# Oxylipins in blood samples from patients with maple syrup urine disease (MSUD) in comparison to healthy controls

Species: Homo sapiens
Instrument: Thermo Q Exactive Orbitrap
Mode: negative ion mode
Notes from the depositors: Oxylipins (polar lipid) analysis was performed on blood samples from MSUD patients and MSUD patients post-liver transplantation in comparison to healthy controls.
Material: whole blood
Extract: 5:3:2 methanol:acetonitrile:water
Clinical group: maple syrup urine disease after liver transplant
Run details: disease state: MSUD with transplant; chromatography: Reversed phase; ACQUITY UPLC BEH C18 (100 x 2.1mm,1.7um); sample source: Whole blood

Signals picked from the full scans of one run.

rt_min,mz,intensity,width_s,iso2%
0.88,271.070,1.4e5,2,-
0.88,131.045,1.4e5,10,-
0.88,389.062,1.4e5,4,-
0.88,115.014,8.9e4,6,-
0.89,108.901,3.3e5,5,-
0.89,198.040,1.5e5,3,-
0.89,145.061,5.5e5,8,-
0.89,124.006,4.3e5,6,-
0.89,261.073,3.1e5,12,-
0.89,157.011,2.9e5,5,-
0.89,110.898,2.2e5,5,-
0.89,385.957,1.6e5,7,-
0.89,183.015,1.5e5,6,-
0.89,606.075,1.3e5,8,-
0.89,118.050,9.2e4,4,-
0.89,171.005,9.1e4,3,-
0.90,352.997,5.5e5,19,-
0.90,368.009,4.7e5,11,-
0.90,604.071,3.7e5,11,-
0.90,389.051,3.5e5,10,-
0.90,404.999,3.4e5,6,-
0.90,384.996,3.3e5,8,-
0.90,165.836,2.9e5,6,-
0.90,132.945,2.5e5,6,-
0.90,243.087,2.4e5,4,-
0.90,351.022,2.2e5,4,-
0.90,420.973,1.9e5,5,-
0.90,329.031,1.8e5,16,-
0.90,135.894,1.8e5,4,-
0.90,214.048,1.6e5,16,-
0.90,588.076,1.5e5,13,-
0.90,403.950,1.5e5,6,-
0.90,216.928,1.3e5,8,-
0.90,636.086,1.0e5,4,-
0.90,376.945,5.6e5,8,-
0.90,136.890,4.3e5,6,-
0.90,176.935,4.1e5,39,-
0.90,401.954,3.7e5,11,-
0.90,504.166,3.1e5,3,-
0.90,335.048,2.9e5,10,-
0.90,144.065,2.9e5,5,-
0.90,356.992,2.2e5,16,-
0.90,692.043,2.0e5,9,-
0.90,360.867,1.5e5,5,-
0.90,291.070,1.5e5,7,-
0.90,208.952,1.4e5,14,-
0.90,156.924,1.2e5,7,-
0.90,437.930,1.1e5,3,-
0.91,565.048,5.8e5,11,-
0.91,195.113,4.2e5,3,-
0.91,308.978,3.7e5,12,-
0.91,445.018,3.4e5,7,-
0.91,163.839,3.2e5,6,-
0.91,219.088,3.2e5,6,-
0.91,354.994,3.2e5,13,-
0.91,558.065,2.9e5,12,-
0.91,170.901,2.3e5,5,-
0.91,162.842,2.1e5,6,-
0.91,170.892,1.5e5,7,-
0.91,190.038,1.4e5,6,-
0.91,137.054,1.3e5,6,-
0.91,406.996,1.2e5,4,-
0.91,202.038,1.1e5,4,-
0.91,187.097,8.6e4,3,-
0.91,156.915,8.3e4,3,-
0.91,133.040,4.3e5,10,-
0.91,187.061,4.0e5,6,-
0.91,315.042,3.9e5,8,-
0.91,129.029,2.5e5,16,-
0.91,369.983,2.4e5,10,-
0.91,172.027,2.2e5,6,-
0.91,172.062,1.9e5,7,-
0.91,147.055,1.9e5,59,-
0.91,225.061,1.8e5,9,-
0.91,417.928,1.6e5,6,-
0.91,149.054,1.6e5,7,-
0.91,142.040,1.5e5,7,-
0.91,190.061,1.5e5,8,-
0.91,203.057,1.4e5,6,-
0.91,107.037,1.3e5,6,-
0.91,156.056,1.3e5,17,-
0.91,244.085,1.2e5,6,-
0.91,108.055,1.0e5,5,-
0.91,400.887,9.2e4,1,-
0.91,462.155,8.3e4,1,-
0.92,367.010,5.9e5,14,-
0.92,189.077,5.8e5,7,-
0.92,233.078,5.4e5,14,-
0.92,171.067,5.1e5,7,-
0.92,151.050,5.0e5,62,-
0.92,154.927,4.2e5,8,-
0.92,193.072,3.8e5,6,-
0.92,406.166,3.7e5,6,-
0.92,123.019,3.6e5,7,-
0.92,150.030,3.4e5,6,-
0.92,141.029,3.1e5,7,-
0.92,154.918,3.0e5,11,-
0.92,362.051,2.9e5,13,-
0.92,202.073,2.9e5,6,-
0.92,171.077,2.7e5,18,-
0.92,199.804,2.7e5,7,-
0.92,166.050,2.4e5,7,-
0.92,137.046,2.2e5,7,-
0.92,158.924,2.1e5,43,-
0.92,139.086,2.1e5,4,-
0.92,149.035,2.0e5,6,-
0.92,196.072,2.0e5,10,-
0.92,219.050,1.9e5,3,-
0.92,128.932,1.9e5,167,-
0.92,153.029,1.7e5,6,-
0.92,255.065,1.6e5,3,-
0.92,228.089,1.6e5,6,-
0.92,167.056,1.5e5,7,-
0.92,411.031,1.5e5,8,-
0.92,161.082,1.4e5,21,-
0.92,154.897,1.3e5,5,-
0.92,223.083,1.3e5,4,-
0.92,221.068,1.3e5,3,-
0.92,220.084,1.3e5,5,-
0.92,164.839,1.2e5,3,-
0.92,324.890,1.2e5,10,-
0.92,241.012,1.2e5,12,-
0.92,285.075,9.5e4,2,-
0.93,137.034,6.1e5,7,-
0.93,197.807,5.9e5,6,-
0.93,118.040,5.7e5,8,-
0.93,213.033,5.7e5,4,-
0.93,285.990,5.5e5,29,-
0.93,177.077,4.4e5,10,-
0.93,157.051,4.3e5,7,-
0.93,369.022,3.5e5,16,-
0.93,161.045,3.5e5,7,-
0.93,371.001,2.8e5,13,-
0.93,151.061,2.8e5,7,-
0.93,165.077,2.3e5,20,-
0.93,134.071,1.9e5,22,-
0.93,170.056,1.9e5,6,-
0.93,167.045,1.8e5,7,-
0.93,127.014,1.8e5,76,-
0.93,463.955,1.7e5,7,-
0.93,190.073,1.7e5,7,-
0.93,198.078,1.6e5,6,-
0.93,402.995,1.4e5,21,-
0.93,379.972,1.3e5,7,-
0.93,417.022,1.3e5,10,-
0.93,246.100,1.3e5,8,-
0.93,742.069,1.3e5,18,-
0.93,566.051,1.2e5,2,-
0.93,126.018,1.2e5,6,-
0.93,104.024,1.1e5,5,-
0.93,639.131,1.1e5,6,-
0.93,158.035,1.0e5,6,-
0.93,344.012,9.9e4,3,-
0.93,362.930,9.9e4,3,-
0.93,234.099,9.4e4,3,-
0.93,131.035,5.4e5,9,-
0.93,363.120,5.3e5,3,-
0.93,133.051,5.2e5,7,-
0.93,147.067,4.9e5,21,-
0.93,149.046,4.8e5,7,-
0.93,160.051,4.5e5,6,-
0.93,119.024,4.4e5,8,-
0.93,178.061,4.2e5,8,-
0.93,135.055,3.4e5,19,-
0.93,205.073,3.4e5,6,-
0.93,126.030,3.1e5,11,-
0.93,191.057,3.0e5,5,-
0.93,174.066,2.8e5,8,-
0.93,216.089,2.6e5,6,-
0.93,186.078,2.5e5,7,-
0.93,176.046,2.4e5,6,-
0.93,173.046,2.3e5,7,-
0.93,348.998,2.2e5,14,-
0.93,207.088,2.0e5,8,-
0.93,232.084,1.8e5,7,-
0.93,204.089,1.6e5,4,-
0.93,168.040,1.5e5,8,-
0.93,230.104,1.4e5,21,-
0.93,245.104,1.3e5,18,-
0.93,172.051,1.3e5,4,-
0.93,180.040,1.3e5,5,-
0.93,177.040,1.2e5,5,-
0.93,594.877,1.1e5,7,-
0.93,230.069,8.8e4,3,-
0.93,242.104,8.7e4,5,-
0.94,201.077,3.1e5,7,-
0.94,148.949,1.7e5,70,-
0.94,135.044,1.4e5,4,-
0.94,194.946,1.2e5,10,-
0.94,213.078,9.8e4,3,-
0.94,195.810,4.4e5,7,-
0.94,143.034,3.2e5,5,-
0.94,384.912,1.8e5,12,-
0.94,102.955,1.6e5,168,-
0.94,194.927,1.1e5,13,-
0.94,490.187,1.0e5,3,-
0.94,139.061,8.8e4,4,-
0.95,354.062,6.1e5,44,-
0.95,108.019,4.9e5,16,-
0.95,211.001,1.3e5,13,-
0.95,195.088,1.2e5,9,-
0.95,303.003,1.0e5,4,-
0.95,688.998,9.0e4,4,-
0.95,609.955,4.1e5,13,-
0.95,144.056,2.9e5,18,-
0.95,146.071,2.6e5,23,-
0.95,298.087,2.2e5,3,-
0.95,683.992,1.3e5,8,-
0.95,175.072,1.3e5,36,-
0.95,200.094,9.9e4,6,-
0.96,427.026,4.8e5,23,-
0.96,442.017,3.3e5,22,-
0.96,275.018,1.8e5,13,-
0.96,631.937,1.7e5,24,-
0.96,497.045,1.2e5,8,-
0.96,158.071,9.9e4,3,-
0.96,117.050,3.0e5,3,-
0.96,362.920,2.8e5,42,-
0.96,128.958,2.4e5,14,-
0.96,445.006,2.2e5,12,-
0.96,305.062,1.4e5,20,-
0.96,152.001,1.2e5,56,-
0.96,154.974,1.2e5,72,-
0.96,254.060,9.0e4,2,-
0.96,117.045,8.7e4,2,-
0.97,579.027,2.0e5,18,-
0.97,429.011,2.0e5,14,-
0.97,613.000,1.6e5,14,-
0.97,167.977,1.5e5,45,-
0.97,259.120,1.2e5,24,-
0.97,304.906,1.1e5,10,-
0.97,400.875,1.1e5,7,-
0.97,297.120,9.9e4,3,-
0.97,213.088,1.8e5,16,-
0.97,135.066,1.4e5,25,-
0.97,232.109,8.3e4,3,-
0.98,164.956,2.2e5,58,-
0.98,190.988,1.8e5,5,-
0.99,117.050,3.9e5,5,-
0.99,353.840,1.3e5,48,-
0.99,319.071,1.2e5,2,-
0.99,354.132,1.1e5,3,-
0.99,242.115,1.0e5,5,-
0.99,168.066,9.7e4,6,-
0.99,209.949,8.5e4,2,-
0.99,264.937,2.7e5,50,-
0.99,264.940,2.2e5,29,-
0.99,318.512,2.2e5,46,-
0.99,148.963,1.7e5,38,-
0.99,412.138,1.5e5,4,-
0.99,117.061,8.7e4,2,-
1.00,243.171,1.4e5,6,-
1.00,441.962,1.1e5,8,-
1.00,404.150,1.4e5,6,-
1.00,213.124,1.1e5,6,-
1.00,436.956,7.8e4,5,-
1.01,122.984,9.2e4,7,-
1.01,210.124,8.2e4,4,-
1.01,209.093,8.1e4,2,-
1.01,291.101,7.7e4,2,-
1.01,240.004,1.3e5,6,-
1.01,254.115,1.2e5,15,-
1.01,154.050,1.1e5,58,-
1.01,234.125,1.0e5,7,-
1.01,184.097,8.2e4,5,-
1.01,121.059,8.0e4,3,-
1.02,448.004,1.8e5,44,-
1.02,152.082,1.7e5,64,-
1.02,261.136,1.4e5,13,-
1.02,127.039,1.3e5,88,-
1.02,136.039,1.2e5,28,-
1.02,191.883,1.0e5,32,-
1.02,473.953,9.5e4,6,-
1.02,322.091,7.2e4,3,-
1.02,123.031,5.9e5,7,-
1.02,250.033,2.9e5,4,-
1.02,530.912,1.4e5,32,-
1.02,271.166,1.4e5,4,-
1.02,103.013,9.3e4,3,-
1.03,368.148,5.9e5,4,-
1.03,240.051,3.0e5,3,-
1.03,264.964,2.5e5,49,-
1.03,136.963,2.0e5,46,-
1.03,448.176,1.6e5,8,-
1.03,287.938,1.4e5,49,-
1.03,492.202,1.0e5,3,-
1.04,516.166,1.8e5,3,-
1.04,149.027,1.5e5,4,-
1.04,148.076,8.9e4,2,-
1.05,158.081,3.7e5,10,-
1.05,152.071,1.7e5,10,-
1.05,122.071,8.6e4,3,-
1.06,351.998,6.0e5,73,-
1.06,188.986,3.2e5,7,-
1.06,236.985,1.8e5,4,-
1.06,390.988,1.4e5,18,-
1.06,303.102,1.3e5,4,-
1.06,244.120,1.1e5,21,-
1.06,264.971,1.1e5,42,-
1.06,688.998,1.0e5,4,-
1.06,211.058,8.3e4,3,-
1.06,246.941,5.4e5,53,-
1.06,237.005,3.2e5,5,-
1.06,170.081,2.3e5,6,-
1.06,172.039,1.9e5,4,-
1.06,192.114,1.4e5,56,-
1.06,175.988,1.3e5,6,-
1.06,463.943,1.1e5,7,-
1.06,420.962,9.8e4,4,-
1.06,228.099,8.8e4,2,-
1.06,297.120,8.8e4,2,-
1.06,359.990,8.6e4,5,-
1.06,150.055,8.0e4,3,-
1.07,124.039,3.5e5,59,-
1.07,237.014,3.4e5,4,-
1.07,191.093,3.3e5,31,-
1.07,177.011,2.8e5,4,-
1.07,156.066,2.6e5,13,-
1.07,319.071,2.3e5,3,-
1.07,435.927,2.1e5,4,-
1.07,337.978,1.6e5,3,-
1.07,201.017,1.5e5,10,-
1.07,232.120,1.5e5,18,-
1.07,209.949,1.4e5,3,-
1.07,204.077,1.2e5,14,-
1.07,249.136,1.1e5,57,-
1.07,291.040,1.1e5,3,-
1.07,294.146,1.1e5,6,-
1.07,107.037,9.0e4,7,-
1.07,210.124,8.8e4,2,-
1.07,229.069,2.1e5,4,-
1.07,219.978,2.1e5,6,-
1.07,165.085,9.8e4,16,-
1.08,231.036,2.5e5,9,-
1.08,268.040,2.2e5,6,-
1.08,484.040,1.4e5,4,-
1.08,126.935,3.0e5,123,-
1.08,384.143,2.9e5,4,-
1.08,428.077,2.7e5,5,-
1.08,490.187,2.4e5,5,-
1.08,215.093,2.3e5,33,-
1.08,179.101,1.6e5,23,-
1.08,315.002,1.3e5,5,-
1.08,534.213,1.3e5,4,-
1.08,204.088,1.2e5,7,-
1.08,161.071,1.1e5,9,-
1.08,228.089,8.3e4,6,-
1.08,213.124,7.4e4,2,-
1.09,430.165,4.4e5,5,-
1.09,269.101,1.7e5,5,-
1.09,518.181,1.5e5,4,-
1.09,530.218,1.0e5,7,-
1.10,426.190,5.7e5,4,-
1.10,345.109,2.1e5,4,-
1.10,141.055,9.8e4,8,-
1.10,188.092,1.7e5,4,-
1.10,291.139,1.5e5,3,-
1.10,158.071,8.8e4,7,-
1.10,375.120,8.6e4,2,-
1.10,241.012,8.2e4,7,-
1.11,139.039,1.1e5,31,-
1.11,198.078,1.1e5,10,-
1.11,271.119,1.0e5,8,-
1.11,189.112,8.7e4,4,-
1.11,180.113,8.0e4,3,-
1.11,151.039,1.1e5,20,-
1.11,476.171,9.1e4,5,-
1.11,142.040,8.1e4,2,-
1.11,122.071,7.0e4,3,-
1.12,344.183,3.5e5,4,-
1.12,135.030,9.6e4,3,-
1.12,231.088,8.7e4,5,-
1.12,213.077,7.3e4,4,-
1.12,277.131,7.1e4,3,-
1.12,129.049,1.8e5,5,-
1.12,532.198,8.6e4,5,-
1.12,241.109,8.3e4,11,-
1.12,136.893,7.5e4,2,-
1.13,532.234,2.5e5,13,-
1.13,331.092,1.6e5,4,-
1.13,117.045,1.1e5,4,-
1.13,795.292,9.7e4,4,-
1.13,199.097,2.2e5,10,-
1.13,128.016,1.0e5,6,-
1.14,380.148,1.5e5,4,-
1.14,153.946,7.4e4,3,-
1.15,259.014,3.8e5,10,-
1.15,187.014,2.6e5,10,-
1.15,241.069,9.7e4,9,-
1.15,525.236,8.3e4,3,-
1.15,136.931,8.2e4,22,-
1.16,301.949,2.3e5,73,-
1.16,443.009,1.5e5,5,-
1.16,508.197,1.1e5,10,-
1.16,264.933,9.9e4,35,-
1.16,441.962,8.5e4,12,-
1.16,162.077,8.1e4,10,-
1.16,196.894,7.8e4,3,-
1.16,155.070,7.5e4,12,-
1.16,688.998,6.9e4,3,-
